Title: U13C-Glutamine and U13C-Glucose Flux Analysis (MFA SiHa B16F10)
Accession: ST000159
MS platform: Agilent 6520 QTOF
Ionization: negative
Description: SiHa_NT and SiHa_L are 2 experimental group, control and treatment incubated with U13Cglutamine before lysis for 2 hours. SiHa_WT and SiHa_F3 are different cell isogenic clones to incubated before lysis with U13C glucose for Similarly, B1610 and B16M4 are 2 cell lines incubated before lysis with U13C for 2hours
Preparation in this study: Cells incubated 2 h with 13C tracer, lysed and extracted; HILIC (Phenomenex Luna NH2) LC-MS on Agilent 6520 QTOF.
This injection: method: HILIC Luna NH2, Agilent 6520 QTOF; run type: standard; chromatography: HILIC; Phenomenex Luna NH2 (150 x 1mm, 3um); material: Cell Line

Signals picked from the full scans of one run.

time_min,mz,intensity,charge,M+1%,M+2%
27.18,313.238,1.0e3,-,-,-
27.18,660.360,9.5e2,-,-,-
27.18,627.346,9.3e2,-,-,-
27.18,702.386,8.5e2,-,-,-
27.18,518.332,8.4e2,-,-,-
27.20,591.336,1.7e3,-,-,-
27.20,408.991,1.2e3,-,-,-
27.20,625.354,1.2e3,-,-,-
27.20,377.192,1.0e3,-,-,-
27.20,527.321,1.0e3,-,-,-
27.20,637.366,9.9e2,-,-,-
27.20,641.347,9.9e2,-,-,-
27.20,517.315,8.1e2,-,-,-
27.20,394.971,7.5e2,-,-,-
27.20,582.345,7.3e2,-,-,-
27.21,177.041,1.7e3,-,-,-
27.21,427.001,1.4e3,-,-,-
27.21,176.929,1.2e3,-,-,-
27.21,350.104,1.2e3,-,-,-
27.21,414.865,9.9e2,-,-,-
27.21,553.337,9.2e2,-,-,-
27.21,741.395,8.3e2,-,-,-
27.21,725.387,8.2e2,-,-,-
27.21,485.287,7.4e2,-,-,-
27.23,435.280,1.7e3,-,-,-
27.23,417.269,1.4e3,-,-,-
27.23,493.314,1.3e3,-,-,-
27.23,645.360,1.3e3,-,-,-
27.23,457.291,1.3e3,-,-,-
27.23,735.376,1.2e3,1,58,-
27.23,257.925,1.1e3,-,-,-
27.23,327.029,1.1e3,-,-,-
27.23,703.373,8.8e2,-,-,-
27.23,603.338,8.4e2,-,-,-
27.23,641.359,8.2e2,-,-,-
27.23,499.299,8.2e2,-,-,-
27.25,406.245,1.7e3,-,-,-
27.25,349.074,1.6e3,-,-,-
27.25,347.213,1.4e3,-,-,-
27.25,489.291,1.3e3,-,-,-
